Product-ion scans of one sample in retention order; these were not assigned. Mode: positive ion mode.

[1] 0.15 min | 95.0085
Ion m/z = 95.0086 92.9929 80.9928 76.9981 76.9658 56.9634
INTENSITY = 100 12 2 13 5 5

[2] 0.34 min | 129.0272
Ion m/z = 118.9199 115.0145 100.9524 100.9320 97.0036 94.9870 88.9546 85.0135 84.9602 83.0084 82.9889 79.0106 76.9972 74.9312 70.9809 68.9819 57.0168 56.9649 56.9418 55.9338 52.9371
INTENSITY = 5 11 5 20 65 5 3 18 57 22 18 5 8 11 9 30 6 15 100 8 4

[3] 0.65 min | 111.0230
Ion m/z = 93.0131 92.9739 92.9480 88.0171 87.9746 82.9935 82.9376 78.9815 62.9879
INTENSITY = 100 6 18 5 7 3 3 7 3

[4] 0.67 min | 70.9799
Ion m/z = 70.9798 57.5412 57.1044 56.9625 56.0253
INTENSITY = 100 4 3 1 9

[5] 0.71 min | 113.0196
Ion m/z = 113.0186 109.0274 102.9969 102.9689 95.0085 94.9391 85.0627 84.9593 68.9822
INTENSITY = 100 3 11 4 66 10 7 99 11

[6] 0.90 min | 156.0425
Ion m/z = 156.0445 138.9700 138.9335 137.9142 136.9379 123.1049 120.9501 112.0530 109.9758 106.9928 106.9656 103.9731 96.9979 93.9928 92.9748 92.9497 89.9710 87.0217 84.9593 80.9907 78.9833
INTENSITY = 20 18 13 2 16 32 14 100 14 2 24 32 23 12 2 28 44 8 29 24 61

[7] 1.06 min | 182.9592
Ion m/z = 164.9700 164.9372 158.1754 154.9624 152.9565 146.9596 146.9350 138.9730 136.9310 118.9625 118.9281 108.9887 108.9618 106.9925 106.9548 106.9389 102.9698 84.9587 80.9911 78.9979 60.9866 58.9606
INTENSITY = 20 11 9 6 8 100 12 28 13 13 6 7 65 7 11 5 13 14 19 7 6 10

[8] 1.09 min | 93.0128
Ion m/z = 93.0126 75.0037 61.0652 61.0275
INTENSITY = 100 19 1 22

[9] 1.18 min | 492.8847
Ion m/z = 446.9745 407.0809 400.9258 378.9358 365.0652 349.9957 338.9516 318.9523 317.9388 313.0626 312.9624 311.9977 288.9215 288.8898 272.9329 266.8524 220.9350 212.0132 192.0797 177.0274 158.9629 90.9756
INTENSITY = 16 8 14 7 6 26 16 11 14 33 17 9 87 15 10 13 70 11 6 8 20 100

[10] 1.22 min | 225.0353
Ion m/z = 189.0110 187.0348 169.0099 159.0231 131.0370 131.0102 127.0092 125.0264 117.0511 116.9936 109.0637 104.9946 102.9966 99.0107 98.9820 97.0289 94.9623 59.0081
INTENSITY = 41 12 55 38 3 50 50 39 5 80 9 80 5 6 100 21 6 13

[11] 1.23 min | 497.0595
Ion m/z = 497.0581 317.9891 316.9953 314.9845 301.0147 278.9725 257.9742 256.9745 240.9975 226.9631 208.9532 207.9843 196.9531 158.9302 136.9340
INTENSITY = 2 3 100 2 3 4 4 60 4 17 2 3 47 2 6

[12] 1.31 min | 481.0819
Ion m/z = 364.9529 362.9676 320.9772 302.9403 302.0233 301.0176 300.8757 281.0061 279.0435 272.0005 271.0079 269.0218 253.0005 240.9971 210.9866 203.0410 180.9763
INTENSITY = 4 4 7 6 2 100 3 3 2 3 4 2 11 18 22 6 28

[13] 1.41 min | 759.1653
Ion m/z = 723.1913 543.1243 501.1071 441.0930 418.0537 417.0495 381.0690 351.0619 333.0464 321.0489 273.0262 261.0286 243.0178 182.9981 170.9915
INTENSITY = 6 3 3 68 3 100 29 6 8 9 3 22 4 4 4

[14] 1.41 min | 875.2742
Ion m/z = 875.2738 808.6562 705.2151 704.7158 704.2154 533.7834 533.7424 533.6519 533.1580 362.0997
INTENSITY = 100 2 1 11 32 1 1 3 15 2

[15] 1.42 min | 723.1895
Ion m/z = 552.1252 543.1158 525.1099 503.0094 495.1042 471.1007 453.0959 441.0932 381.0715 351.0594 321.0485 301.0240 291.0384 273.0273 261.0316 243.0184 231.0174 210.0144 170.9957
INTENSITY = 6 4 3 2 2 3 5 100 41 22 9 4 9 5 15 8 3 3 2

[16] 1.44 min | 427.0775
Ion m/z = 381.0722 351.0610 333.0509 321.0505 303.0422 291.0404 273.0268 265.0220 261.0288 247.0118 243.0190 206.9951 205.0019 201.0082 182.9989 170.9962 168.0086 164.9862 158.9989 130.0889 129.0207 98.9730
INTENSITY = 4 3 3 12 4 2 12 7 100 4 32 4 3 14 14 19 3 2 10 3 6 3

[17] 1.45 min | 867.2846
Ion m/z = 867.2827 862.7965 772.8668 698.2960 697.7365 697.2224 696.7231 696.2250 695.7112 525.6622 525.1687 508.1926 354.1131 273.0804
INTENSITY = 100 1 3 2 1 1 19 43 1 8 15 1 1 1

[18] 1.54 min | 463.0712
Ion m/z = 463.0694 447.9657 445.0557 444.9026 443.0427 440.5114 421.9182 416.9968 415.0971 415.0541 409.0706 409.0308 392.8042 382.0544 368.9805 367.3062 367.0848 355.0291 349.0807 307.0604 261.0049 240.9908
INTENSITY = 100 2 12 1 1 6 2 3 1 8 1 3 4 8 2 1 8 3 4 1 6 2

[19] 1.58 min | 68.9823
Ion m/z = 69.2057 69.0933 69.0645 69.0333 68.9823
INTENSITY = 6 4 3 100 40

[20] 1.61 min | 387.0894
Ion m/z = 336.8757 307.0635 297.0406 294.8880 289.0481 284.9554 277.0474 248.9898 247.0430 215.0255 207.0247 206.9392 201.0146 189.0154 187.0153 176.9807 169.0065 163.0386 157.0095 141.0145 123.0023 81.0324
INTENSITY = 13 17 26 13 35 10 11 14 80 14 49 16 11 100 37 16 30 21 12 10 13 12

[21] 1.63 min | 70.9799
Ion m/z = 71.0911 71.0493 71.0132 70.9801
INTENSITY = 1 100 14 16

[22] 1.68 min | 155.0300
Ion m/z = 138.9567 136.9314 124.9636 123.0022 119.0098 118.9201 109.0210 108.9869 106.9544 105.0054 98.9770 95.0096 94.9629 92.9936 90.9755 90.9492 84.9595 80.9924 78.9920 67.0524 60.9863 56.9672
INTENSITY = 3 100 17 3 4 58 6 4 4 6 4 20 4 7 7 5 7 6 8 8 4 5

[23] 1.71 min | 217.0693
Ion m/z = 210.0300 208.9301 200.0921 198.9320 181.0117 180.9722 180.9241 170.9078 166.9958 166.9582 162.9331 155.0499 154.9539 140.9151 138.9630 136.9299 127.0201 126.9695 122.9680 110.0030 84.9578 83.0229
INTENSITY = 22 19 7 100 19 40 11 16 7 37 6 17 9 6 20 8 26 17 15 40 55 7

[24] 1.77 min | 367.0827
Ion m/z = 331.0584 295.0353 289.0458 283.0322 280.8593 259.0373 254.0258 247.0426 229.0309 213.0304 211.0130 203.0515 199.0205 187.0168 183.0279 174.0480 157.0083 155.0249 145.0083 127.0377 102.9950 97.0288
INTENSITY = 63 34 77 28 34 52 30 100 34 50 33 70 66 29 39 29 39 55 86 34 38 40

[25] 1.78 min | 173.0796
Ion m/z = 173.0775 154.9748 140.9581 136.9314 124.9892 124.9672 122.9692 122.9476 118.9200 85.9463 84.9607 73.9423 73.0655 68.9813 68.9609 60.9865
INTENSITY = 19 63 25 100 6 35 7 6 23 6 6 9 8 8 14 6

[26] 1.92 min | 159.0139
Ion m/z = 141.0052 140.9611 140.9230 136.9338 135.9371 132.8999 130.9072 128.9891 122.9507 120.9226 113.0091 99.0042 98.0009 94.9974 85.0127 69.0343 69.0182 68.9809 67.0038 56.9670 53.0372
INTENSITY = 3 10 7 3 10 4 5 3 3 7 100 5 6 9 3 6 16 51 2 3 4

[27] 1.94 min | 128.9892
Ion m/z = 111.0035 109.0214 100.9525 100.9326 97.0042 96.8934 94.9947 85.0249 85.0138 84.9609 83.0121 82.9596 79.0105 76.9977 72.9393 68.9968 68.9819 68.9635 65.9812 57.0781 56.9645 56.9423
INTENSITY = 7 9 8 14 42 3 3 8 2 27 15 4 5 17 10 8 11 5 7 2 100 60

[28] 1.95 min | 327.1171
Ion m/z = 327.1176 294.9183 290.9236 288.9761 285.0459 282.9023 280.9080 280.8680 277.8342 276.9079 276.8574 272.9070 264.8520 237.0853 232.9383 219.0742 215.9484 208.9468 161.9700 129.0525 113.0193 85.0282
INTENSITY = 100 3 29 3 4 4 3 6 4 62 7 3 4 17 4 10 5 3 4 12 14 10

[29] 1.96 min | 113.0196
Ion m/z = 113.0198 103.9830 96.9572 95.0076 94.9395 92.9926 84.9597 81.9921 80.9927 68.9843 67.9743 55.0166
INTENSITY = 100 6 5 39 6 5 35 1 3 3 1 9

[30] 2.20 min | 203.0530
Ion m/z = 203.0501 185.0032 171.0049 170.9892 166.9958 166.9585 156.8883 154.9823 152.9797 140.9480 138.9626 138.9347 136.9851 134.9406 124.9689 122.9696 112.9624 110.9411 109.9601 104.9600 88.9514 68.9839
INTENSITY = 2 7 2 7 20 9 3 3 100 3 22 3 8 3 2 19 9 3 4 3 2 7

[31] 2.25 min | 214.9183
Ion m/z = 214.9176 207.0488 205.8995 196.9861 186.9175 182.9406 170.9320 168.9421 157.0137 140.9074 136.9339 104.9564
INTENSITY = 100 1 5 4 3 18 2 6 2 2 1 1

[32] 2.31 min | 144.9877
Ion m/z = 135.9637 126.9506 126.9308 116.9620 101.9831 101.0064 100.9571 100.9312 99.0419 98.9849 85.0266 84.9591 71.0484
INTENSITY = 25 21 27 15 16 14 23 11 6 43 25 100 14

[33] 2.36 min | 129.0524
Ion m/z = 100.9496 97.0049 96.9880 84.9591 83.0079 79.0137 68.9968 56.9426 51.9622
INTENSITY = 10 100 21 6 25 78 35 51 49

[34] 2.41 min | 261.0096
Ion m/z = 261.0090 224.9085 215.0015 199.0097 198.9445 180.9975 173.9099 171.0122 164.9721 158.0026 156.9987 155.0197 153.0045 127.0241 126.9709 111.0283 109.0139 101.0090 99.0283 96.9960 84.9601 83.0355
INTENSITY = 10 15 14 30 12 63 16 72 18 9 26 27 67 100 14 16 33 36 9 20 19 23

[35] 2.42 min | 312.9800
Ion m/z = 294.9210 294.1535 276.9058 276.8781 266.9763 248.9650 248.8821 245.9032 232.9444 222.9830 219.9242 219.9002 214.9559 210.9682 204.9715 196.9191 195.0531 188.9778 178.9958 168.9834 154.9941 148.0577
INTENSITY = 11 6 11 7 6 100 9 9 5 20 5 6 3 4 9 4 6 6 11 12 5 5

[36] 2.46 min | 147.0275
Ion m/z = 147.0251 137.9606 129.0188 128.9652 125.9880 124.0048 118.9643 118.9427 117.0257 116.9686 115.9692 114.9868 111.0068 101.0089 98.9859 84.9596 75.0432 74.9527 68.9970 68.9805
INTENSITY = 57 12 100 19 14 11 4 7 7 8 16 39 9 82 11 15 4 7 2 7

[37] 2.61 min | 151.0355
Ion m/z = 145.9279 140.9561 133.0224 132.9502 132.9030 122.9506 121.0131 119.0086 118.9614 116.9291 108.0800 107.0279 103.0138 101.9107 100.9501 88.9968 88.9683 86.9566 84.9596 73.0016 72.9863 56.9424
INTENSITY = 6 21 8 9 56 24 7 34 7 25 15 7 100 36 11 34 14 45 32 15 27 18

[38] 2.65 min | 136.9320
Ion m/z = 136.9310 128.0052 119.1395 119.0674 119.0108 118.9857 118.9206 113.9854 113.9730 108.9882 107.0107 106.9448 101.0046 90.9503 67.0148
INTENSITY = 100 13 3 1 63 4 8 2 6 6 4 7 10 4 4

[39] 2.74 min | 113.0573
Ion m/z = 113.0578 104.9670 104.0035 103.0027 98.9594 95.0071 84.9849 84.9601 78.9792 76.9248
INTENSITY = 100 6 12 1 8 13 1 27 3 5

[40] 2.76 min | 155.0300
Ion m/z = 155.0298 145.9517 144.9628 137.0280 137.0164 136.9780 136.9315 124.9634 123.0032 122.9519 122.9314 119.0335 119.0160 118.9613 118.9193 95.0066 84.9600
INTENSITY = 49 4 8 5 5 4 47 2 100 4 7 4 4 2 3 4 9

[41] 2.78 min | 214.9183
Ion m/z = 214.9180 197.0340 196.9841 196.9336 196.8567 183.0251 182.9680 182.9503 182.8968 182.8840 178.9791 170.9249 140.9192 136.9295
INTENSITY = 100 1 12 3 7 1 14 11 2 3 5 4 12 3

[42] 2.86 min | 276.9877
Ion m/z = 259.8933 258.8798 244.9126 239.0341 230.9234 227.8819 226.9210 222.9398 214.9202 186.9945 186.9238 180.9490 168.9827 152.9517 140.9855 126.9711 124.9919 120.9958 98.9736 84.9583 58.9582 56.9647
INTENSITY = 14 9 25 27 32 45 27 10 15 78 24 24 43 35 29 43 96 34 63 100 36 15

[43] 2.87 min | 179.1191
Ion m/z = 179.1174 169.9447 162.9294 161.0776 161.0227 160.9999 160.9786 159.0131 158.9914 150.9162 148.0765 147.0014 146.9353 134.9755 132.9603 132.9026 130.9650 114.9887 84.9595
INTENSITY = 100 11 3 4 34 7 3 1 5 2 6 7 6 7 7 7 6 2 5

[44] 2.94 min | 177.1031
Ion m/z = 177.1026 160.0197 158.9897 148.9850 146.9877 145.9275 144.9909 140.9575 140.9200 132.0812 130.9652 118.0631 98.0619 84.9617
INTENSITY = 100 3 6 1 2 3 11 3 3 4 43 3 5 17

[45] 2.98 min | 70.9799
Ion m/z = 70.9816 56.9636 53.0396 50.3056
INTENSITY = 86 26 100 10

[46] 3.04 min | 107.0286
Ion m/z = 89.0165 88.9529 77.0161 75.0017 74.9314 70.9788 59.0075
INTENSITY = 30 60 19 100 14 16 29

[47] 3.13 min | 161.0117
Ion m/z = 161.0124 143.0198 142.9996 133.0101 132.9536 132.9055 129.9558 129.0150 129.0003 128.9823 128.9583 128.9462 117.0176 114.9879 114.9552 99.0116 98.9725 86.9897 68.9803 68.9680
INTENSITY = 100 8 17 1 1 1 2 6 4 3 2 3 1 20 1 6 2 3 2 1

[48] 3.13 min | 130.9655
Ion m/z = 130.9651 102.9984 84.9600 70.9795
INTENSITY = 36 4 100 4

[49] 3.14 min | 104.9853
Ion m/z = 100.9738 99.9257 87.1157 86.9923 86.9728 84.9588 77.9681 77.0062 69.9827 68.9823 60.9857 59.0307 58.9956 57.9772 56.9653
INTENSITY = 5 4 3 21 79 8 16 9 7 100 11 8 6 4 4

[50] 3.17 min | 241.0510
Ion m/z = 222.9681 222.9136 220.9539 212.9501 209.0232 204.9639 204.9145 204.8915 196.9443 191.0133 188.9072 176.9987 176.9573 164.9672 136.1101 130.0463 70.9498
INTENSITY = 14 5 9 10 7 3 9 9 4 100 5 10 5 10 5 5 4

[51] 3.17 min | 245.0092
Ion m/z = 228.9323 226.9418 212.9819 210.1577 209.0204 208.9883 198.9135 198.8851 196.9538 194.9711 192.9417 191.0117 189.0231 178.9757 178.9411 162.9420 154.9487 130.9820 128.9740 118.9743 113.0304 80.9440
INTENSITY = 16 4 6 5 16 88 7 6 13 100 12 17 6 11 6 6 11 14 8 13 17 6

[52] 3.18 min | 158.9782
Ion m/z = 158.9786 151.0366 150.0134 138.9839 114.9865 103.0042 98.9628 84.9603
INTENSITY = 100 2 5 10 19 6 1 3

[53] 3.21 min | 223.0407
Ion m/z = 213.9586 207.0061 204.9848 204.9637 204.8893 190.9476 177.9893 176.9902 161.0104 158.9770 84.9582
INTENSITY = 16 2 4 5 2 12 3 100 7 9 12

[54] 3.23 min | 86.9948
Ion m/z = 86.9928 84.9591 69.0335 68.9822 58.9554 56.9866 54.9472
INTENSITY = 96 3 3 100 4 2 2

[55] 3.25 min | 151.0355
Ion m/z = 140.0318 137.9197 133.0236 132.9710 132.9041 125.9336 122.9670 121.0053 119.0078 118.9880 114.1246 103.0136 100.9553 88.9987 86.9572 84.9581 75.0005 73.0430 68.9980 68.9827 60.9354 56.9653
INTENSITY = 9 9 27 14 24 17 21 25 89 28 14 100 38 36 40 19 13 14 11 11 16 14

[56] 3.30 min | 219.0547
Ion m/z = 201.0524 200.9674 200.9088 191.9100 190.9408 186.9728 173.0483 172.9359 168.9898 155.0364 150.9641 143.0358 138.9808 128.9900 126.9683 126.9370 125.0307 116.9857 88.9529 86.9740 84.9598 56.9661
INTENSITY = 8 11 6 6 17 7 100 15 22 8 7 17 31 5 6 6 75 7 15 10 40 20

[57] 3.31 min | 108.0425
Ion m/z = 108.0419 89.9670 84.9597
INTENSITY = 100 9 11

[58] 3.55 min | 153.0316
Ion m/z = 134.9670 122.9696 121.0076 110.9749 107.0278 105.0105 104.9577 103.0002 102.9440 102.9328 98.9757 97.0281 92.8995 88.9530 85.0286 84.9606 78.9981 77.0190 69.0338 61.0277 58.9580 56.9639
INTENSITY = 11 45 10 21 25 36 62 38 18 21 18 13 15 100 11 46 14 22 19 11 20 28

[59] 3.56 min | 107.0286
Ion m/z = 107.0279 98.0104 97.9584 93.0116 89.0401 88.9973 88.9874 88.9517 78.9824 77.0161 75.0007 70.9839 59.0068
INTENSITY = 100 1 16 1 2 4 2 4 1 19 3 3 4

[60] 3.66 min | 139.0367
Ion m/z = 139.0368 129.9795 121.0437 121.0050 120.9791 120.9411 116.9310 116.0233 115.9714 107.1020 107.0262 106.9578 102.9708 97.9589 95.0490 92.9461 88.9850 88.9511 74.9316
INTENSITY = 100 8 4 14 6 5 7 1 18 1 3 8 1 4 6 15 1 15 5

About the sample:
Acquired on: 6545 Q-TOF LC/MS
Run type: blank
Dataset: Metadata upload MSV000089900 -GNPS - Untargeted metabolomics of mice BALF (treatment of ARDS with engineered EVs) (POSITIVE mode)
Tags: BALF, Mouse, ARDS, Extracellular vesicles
